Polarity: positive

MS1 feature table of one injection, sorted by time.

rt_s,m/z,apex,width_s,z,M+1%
532,113.026,9.9e0,5,-,-
533,165.984,1.3e1,5,-,-
533,100.019,5.1e0,4,-,-
534,156.965,2.0e1,5,-,-
534,208.933,7.1e0,4,-,-
534,202.940,3.0e0,4,-,-
534,111.523,2.9e1,11,-,-
534,143.000,6.3e0,3,-,-
535,153.977,1.0e1,4,-,-
535,110.019,6.4e1,42,-,-
536,202.940,3.0e0,4,-,-
537,144.979,1.1e1,4,-,-
538,131.969,9.1e0,6,-,-
538,140.955,5.1e0,4,-,-
538,114.076,4.1e0,6,-,-
538,158.005,3.6e1,7,-,-
539,157.995,2.4e1,5,-,-
539,243.910,4.1e0,4,-,-
540,169.980,2.1e1,4,-,-
540,112.521,1.5e1,6,-,-
541,149.954,1.4e1,4,-,-
541,432.238,8.5e1,3,-,-
542,419.230,6.5e1,5,-,-
542,113.013,1.5e1,9,-,-
542,114.967,8.8e0,4,-,-
543,101.074,1.2e1,9,-,-
543,795.333,9.0e1,3,-,-
543,486.100,4.8e1,4,-,-
544,121.067,4.1e1,9,-,-
544,111.519,2.8e1,6,-,-
544,110.017,5.5e1,11,-,-
544,143.035,1.0e1,6,-,-
544,102.093,6.1e0,5,-,-
545,145.952,2.0e1,4,-,-
545,202.950,6.1e0,3,-,-
545,267.130,3.9e1,7,-,-
545,112.516,1.2e1,10,-,-
545,100.022,8.5e0,3,-,-
546,113.967,4.3e1,11,-,-
546,110.020,5.7e1,8,-,-
546,262.879,6.1e0,4,-,-
547,141.964,6.5e1,4,-,-
547,428.107,4.1e0,5,-,-
547,105.068,3.9e1,4,-,-
547,100.508,3.3e1,13,-,-
547,130.012,1.5e1,4,-,-
548,456.205,7.1e0,4,-,-
548,790.359,2.3e1,4,-,-
548,102.031,1.2e1,9,-,-
549,105.071,4.6e1,12,-,-
549,113.962,4.3e1,4,-,-
549,119.068,5.3e0,4,-,-
549,157.998,2.0e1,5,-,-
549,127.979,3.0e0,2,-,-
550,410.164,8.5e1,10,-,-
550,149.946,1.4e1,9,-,-
550,113.013,1.3e1,4,-,-
551,109.015,7.1e0,4,-,-
551,101.513,5.1e0,2,-,-
551,101.003,4.1e0,6,-,-
551,159.973,2.8e1,4,-,-
551,460.253,1.1e1,3,-,-
553,101.069,1.8e1,5,-,-
553,143.042,1.1e1,3,-,-
554,141.963,6.4e1,4,-,-
554,165.977,8.1e0,3,-,-
555,110.016,5.1e1,3,-,-
555,171.995,3.1e1,6,-,-
555,139.029,1.3e1,5,-,-
556,160.966,7.1e0,5,-,-
556,100.519,1.3e1,5,-,-
557,158.003,2.9e1,4,-,-
557,140.991,1.4e1,4,-,-
557,126.969,1.1e1,6,-,-
558,130.007,1.2e1,5,-,-
559,117.964,3.0e0,5,-,-
559,147.052,6.1e0,2,-,-
560,143.953,2.2e1,7,-,-
560,115.968,1.5e1,5,-,-
560,102.024,1.0e1,4,-,-
561,128.952,4.2e1,8,-,-
561,111.980,1.4e1,4,-,-
561,167.001,6.1e0,4,-,-
562,141.961,6.1e1,6,-,-
562,110.523,1.1e1,4,-,-
562,112.511,1.1e1,5,-,-
563,139.025,1.3e1,10,-,-
563,176.975,6.2e0,4,-,-
563,112.954,6.1e0,7,-,-
563,109.024,4.1e0,5,-,-
564,129.057,3.0e0,4,-,-
564,153.986,1.4e1,5,-,-
565,101.004,5.1e0,3,-,-
566,110.019,6.4e1,18,-,-
566,113.015,1.5e1,5,-,-
566,107.066,4.5e0,4,-,-
566,102.037,1.0e1,3,-,-
567,100.509,2.6e1,3,-,-
567,236.966,9.3e0,3,-,-
568,101.500,2.7e0,6,-,-
568,143.950,1.2e1,4,-,-
569,159.973,3.3e1,5,-,-
569,303.878,1.9e1,5,-,-
569,138.975,3.0e0,4,-,-
570,100.510,3.8e1,8,-,-
570,111.520,3.0e1,4,-,-
570,113.011,1.9e1,7,-,-
570,117.967,6.2e0,5,-,-
571,184.986,5.2e1,5,-,-
572,130.007,1.2e1,3,-,-
572,101.083,1.0e1,5,-,-
573,128.952,4.4e1,6,-,-
573,114.969,1.4e1,4,-,-
573,208.939,5.8e0,4,-,-
574,112.516,2.1e1,6,-,-
574,100.516,2.0e1,5,-,-
575,130.965,8.1e1,5,-,-
575,113.966,4.7e1,17,-,-
575,158.003,2.2e1,4,-,-
576,112.968,1.4e1,3,-,-
576,159.953,1.2e1,4,-,-
577,115.966,1.3e1,7,-,-
579,156.974,3.1e1,4,-,-
579,113.014,1.8e1,7,-,-
579,141.964,7.0e1,8,-,-
579,145.954,1.3e1,4,-,-
579,126.957,1.2e1,3,-,-
580,110.017,5.7e1,10,-,-
580,236.945,2.1e1,5,-,-
580,144.983,1.2e1,7,-,-
580,249.072,4.1e0,6,-,-
581,199.986,1.6e1,3,-,-
581,129.037,9.1e0,3,-,-
581,112.511,1.3e1,8,-,-
582,169.973,1.3e1,5,-,-
582,112.965,1.0e1,4,-,-
582,275.889,9.1e0,4,-,-
582,126.970,9.1e0,3,-,-
583,128.948,3.3e1,9,-,-
583,139.019,1.1e1,7,-,-
583,130.969,8.7e1,9,-,-
585,143.955,2.3e1,4,-,-
585,113.966,4.2e1,7,-,-
586,125.960,8.2e0,4,-,-
588,113.016,2.1e1,7,-,-
588,155.007,1.4e1,6,-,-
589,160.971,8.1e0,7,-,-
589,259.870,3.0e0,5,-,-
589,110.020,6.6e1,25,-,-
590,110.520,1.0e1,5,-,-
590,100.509,2.9e1,13,-,-
591,125.980,6.1e0,4,-,-
592,100.001,6.6e0,4,-,-
593,129.065,6.1e0,6,-,-
594,171.991,2.2e1,5,-,-
594,157.044,6.1e0,3,-,-
594,303.883,1.8e1,4,-,-
594,149.949,1.2e1,4,-,-
594,111.953,4.2e0,5,-,-
595,139.987,2.2e1,7,-,-
596,187.962,1.0e1,4,-,-
597,111.976,1.3e1,5,-,-
597,256.913,4.1e0,3,-,-
597,111.522,3.4e1,7,-,-
597,130.004,1.3e1,3,-,-
597,183.091,1.2e1,5,-,-
598,142.987,6.7e0,3,-,-
599,157.033,1.0e1,5,-,-
599,143.044,7.1e0,4,-,-
600,102.096,5.1e0,5,-,-
601,188.979,5.1e0,4,-,-
602,100.506,2.4e1,3,-,-
602,112.969,8.7e0,6,-,-
602,126.967,7.1e0,4,-,-
602,172.972,1.8e1,6,-,-
603,128.953,3.9e1,17,-,-
603,101.068,1.4e1,4,-,-
603,415.182,1.1e1,4,-,-
603,112.530,8.3e0,4,-,-
603,147.049,4.1e0,3,-,-
603,140.958,1.0e1,5,-,-
604,143.962,2.4e1,4,-,-
604,102.025,1.4e1,3,-,-
604,184.986,5.5e1,3,-,-
604,156.969,2.3e1,3,-,-
605,113.966,4.1e1,6,-,-
606,145.943,1.6e1,4,-,-
606,239.880,4.1e0,4,-,-
606,125.960,6.7e0,5,-,-
607,446.265,9.1e0,4,-,-
607,460.288,7.1e0,5,-,-
607,143.953,2.5e1,4,-,-
607,144.986,9.1e0,6,-,-
607,111.108,5.1e0,5,-,-
607,260.888,4.1e0,5,-,-
608,130.018,9.4e0,3,-,-
608,112.945,7.1e0,4,-,-
608,113.014,2.3e1,7,-,-
608,187.955,1.6e1,4,-,-
608,127.975,6.1e0,5,-,-
